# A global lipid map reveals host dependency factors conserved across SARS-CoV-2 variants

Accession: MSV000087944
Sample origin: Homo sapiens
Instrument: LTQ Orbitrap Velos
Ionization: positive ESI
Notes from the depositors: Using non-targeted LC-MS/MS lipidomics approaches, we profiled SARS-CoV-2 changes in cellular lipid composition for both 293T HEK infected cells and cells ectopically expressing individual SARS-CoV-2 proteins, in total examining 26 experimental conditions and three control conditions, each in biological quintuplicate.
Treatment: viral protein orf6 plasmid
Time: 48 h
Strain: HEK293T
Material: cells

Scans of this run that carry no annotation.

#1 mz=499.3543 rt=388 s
LARGE: 361.3835; 441.1562. MEDIUM: 360.6765. SMALL: 358.4171; 359.3326; 383.3765; 393.4851; 412.4065; 438.0910; 439.3304; 441.8559; 480.6794; 481.4933; 482.4113; 490.9423.

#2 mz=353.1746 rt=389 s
LARGE: 142.9367; 292.3333; 336.4041. SMALL: 141.1547; 144.0153; 165.0748; 218.0827; 220.2761; 227.1131; 261.2114; 263.1398; 271.2996; 281.2249; 296.3152; 305.2033; 317.3128; 334.3392; 338.1996.

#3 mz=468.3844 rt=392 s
LARGE: 102.0713; 423.2804; 451.3453. MEDIUM: 184.0542; 450.2767. SMALL: 159.9460; 229.2386; 231.1013; 252.2939; 256.9689; 283.1643; 345.2941; 368.3365; 391.2155; 401.0399; 408.2095; 421.4679; 424.1285; 432.3317; 433.2342; 443.9250; 460.3506.

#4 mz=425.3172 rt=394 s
LARGE: 117.1238. MEDIUM: 367.3244; 380.3922; 407.3945; 408.3561. SMALL: 115.8600; 133.1196; 227.0655; 229.2048; 246.0305; 253.2733; 269.2072; 285.1507; 309.2516; 311.3541; 313.2039; 327.2997; 351.2840; 365.3737; 384.0840; 397.3055; 416.9746.

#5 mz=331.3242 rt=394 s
LARGE: 270.2709. MEDIUM: 268.2647; 269.2679. SMALL: 156.9656.

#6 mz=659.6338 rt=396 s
LARGE: 331.3653; 534.6068; 642.5607. MEDIUM: 269.3003; 303.2209; 328.3499; 369.2466; 376.3678; 401.2273; 427.2651; 435.1375; 450.0534; 459.2942; 492.2830; 543.3181; 575.2650; 577.0652; 578.5483; 579.3062; 599.0684; 601.3832; 640.8290.

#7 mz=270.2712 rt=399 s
LARGE: 212.2334; 241.2481. MEDIUM: 138.1218; 211.2199. SMALL: 60.0345; 71.0599; 85.0802; 95.1233; 100.0973; 137.0477; 139.1718; 209.1013; 213.2205; 214.1299; 240.1812; 252.3033.

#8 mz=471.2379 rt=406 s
LARGE: 371.0016; 383.1556; 413.3234; 453.5490; 454.3885; 462.3139. MEDIUM: 152.0365; 191.1805; 242.2578; 261.1801; 321.3013; 326.2246; 340.1832; 351.4088; 359.3010; 372.3858; 387.4563; 391.2405; 411.3836; 435.0908; 452.3422. SMALL: 362.3542.

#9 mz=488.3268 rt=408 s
LARGE: 408.4392; 471.3852. MEDIUM: 407.0690; 409.3344; 435.3355. SMALL: 156.1927; 241.1724; 351.2798; 359.6703; 361.2516; 362.4216; 367.2597; 380.7975; 388.1672; 421.4812; 428.3582; 429.4473; 434.4701; 442.2078; 443.3373; 444.3422; 458.7404.

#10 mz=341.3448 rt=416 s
LARGE: 84.0608; 85.0659. MEDIUM: 114.1464; 115.0533; 322.3774. SMALL: 112.0671; 128.1320; 227.2135; 240.2839; 241.2982.

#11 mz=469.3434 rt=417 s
LARGE: 411.1608. MEDIUM: 117.0442; 331.2585; 409.9496. SMALL: 329.1641; 330.0201; 347.0809; 408.2447; 408.8882; 426.3210; 451.2462; 452.4554.

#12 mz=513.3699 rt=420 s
LARGE: 375.2434; 455.2106. MEDIUM: 495.5060. SMALL: 117.0720; 231.1949; 327.2199; 328.3320; 371.3869; 397.1991; 453.0390; 454.1367; 469.3119; 494.7213; 496.5079.

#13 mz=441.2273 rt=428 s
LARGE: 315.1899; 432.1530. MEDIUM: 432.9094. SMALL: 133.1022; 165.1757; 177.2112; 209.1407; 220.9738; 227.2208; 253.0718; 265.8157; 271.1725; 291.3383; 313.8734; 318.7368; 335.2199; 370.2336; 381.2334; 383.3508; 397.4481; 409.4609; 424.4166.

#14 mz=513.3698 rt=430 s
LARGE: 375.3776; 455.3360. MEDIUM: 454.5313. SMALL: 372.7540; 373.3759; 453.3393; 495.5282; 496.4538.

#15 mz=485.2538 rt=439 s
LARGE: 291.2201; 359.2388. MEDIUM: 133.0930; 467.3824. SMALL: 164.9527; 177.1337; 182.0257; 209.2100; 253.2102; 271.2103; 335.3184; 341.6658; 358.2683; 386.8157; 403.1949; 411.1950; 425.5014; 429.2545; 451.3668; 453.4397; 468.5079; 476.4388.

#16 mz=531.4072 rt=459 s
LARGE: 184.0741; 185.0776. MEDIUM: 186.0784. SMALL: 104.1072; 105.1105; 472.2773; 512.3946; 513.3952; 531.4086.

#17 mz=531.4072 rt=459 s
LARGE: 184.0728; 512.4492; 513.4734. MEDIUM: 185.0761; 186.0683. SMALL: 124.9486; 472.3384.

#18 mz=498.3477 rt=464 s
LARGE: 480.3859. MEDIUM: 104.0339; 184.0619; 185.0513; 479.3877. SMALL: 105.0566; 186.0472; 478.3626; 481.3380.

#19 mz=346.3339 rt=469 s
LARGE: 156.1715; 157.2014; 254.3058; 272.3110; 286.3045; 328.3634. MEDIUM: 95.1327; 111.1358; 135.1800; 173.1383; 298.3432. SMALL: 93.1016; 98.1248; 100.1358; 109.1307; 116.1177; 123.1279; 153.1477; 171.1900; 285.3404; 310.2790; 329.2923.

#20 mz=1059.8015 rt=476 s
LARGE: 104.1074; 184.0741; 529.4014; 530.4047; 531.4076. MEDIUM: 105.1106; 185.0775; 511.3914; 512.3965. SMALL: 106.1123; 125.0002; 186.0781; 258.1111; 346.3329; 463.3596; 492.3113; 513.3970; 551.3832; 619.9296; 662.1738; 773.3052; 871.7866.

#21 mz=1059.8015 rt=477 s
LARGE: 529.4276; 530.4555; 531.4486. MEDIUM: 511.4368; 512.4641; 632.5371; 633.5789; 634.5663. SMALL: 513.4558; 532.4046; 543.5015; 544.4420; 545.5466; 551.4149; 1000.8566.

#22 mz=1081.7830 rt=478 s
LARGE: 104.1074; 492.3089; 493.3129; 494.3148; 552.3857. MEDIUM: 105.1106; 551.3809; 553.3925. SMALL: 118.9058; 146.9826; 359.8518; 381.4625; 447.2054; 566.2967; 589.5528; 646.9080; 699.1736; 791.4675; 799.0037; 866.9315; 931.5292; 941.8839.

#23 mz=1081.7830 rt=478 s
LARGE: 551.4533; 552.4382; 553.4255. MEDIUM: 492.3221; 493.3663. SMALL: 494.4562; 543.5677; 544.6168; 545.6106; 554.4529; 632.8711; 633.8004; 634.5673; 978.6246; 1064.8800.

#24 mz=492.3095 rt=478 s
LARGE: 492.3094. MEDIUM: 146.9823; 346.3344. SMALL: 157.0868; 368.3148; 448.2826.

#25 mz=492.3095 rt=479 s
LARGE: 146.9086; 346.3744. MEDIUM: 307.3594; 368.3714; 431.2442; 434.1846; 448.3651; 474.5555; 475.4266. SMALL: 157.1326; 278.3448; 347.3351; 351.3553; 380.1042; 417.4196; 436.3403; 439.1365; 447.3709; 456.5605; 457.4920; 473.6973; 483.8710.

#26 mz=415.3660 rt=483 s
LARGE: 357.3503. MEDIUM: 119.1420; 355.2367; 397.6774; 398.3693. SMALL: 87.0867; 91.0859; 117.1537; 123.1073; 133.0395; 165.0536; 283.1792; 295.1824; 302.2361; 329.3490; 330.3533; 339.2745; 353.3393; 357.9712; 396.4840.

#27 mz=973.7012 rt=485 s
LARGE: 487.3426. MEDIUM: 346.2753; 469.3088. SMALL: 426.4417; 485.8474; 486.7081; 488.3916; 610.3974; 912.5333; 943.0475.

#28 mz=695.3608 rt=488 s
LARGE: 184.0455; 308.2397; 395.3074; 613.0685; 634.3589; 636.7122; 677.6341; 678.6060. MEDIUM: 282.2463; 385.2202; 451.4116; 483.4515; 487.7598; 492.2993; 506.3950; 536.8287; 539.4882; 601.3463; 621.4061; 635.5720; 651.4711; 676.5677.

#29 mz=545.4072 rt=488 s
LARGE: 346.3342. MEDIUM: 273.9784; 486.2695. SMALL: 96.9815; 104.1071; 113.0287; 153.9903; 204.9879; 216.0631; 220.7569; 226.2760; 280.7693; 286.9140; 315.3399; 324.0099; 384.3597; 385.1035; 478.2099; 530.5530.

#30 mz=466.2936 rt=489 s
LARGE: 346.3857; 448.3771. MEDIUM: 368.3960. SMALL: 120.9315; 194.9699; 345.3822; 386.4234; 447.3833; 449.4095.
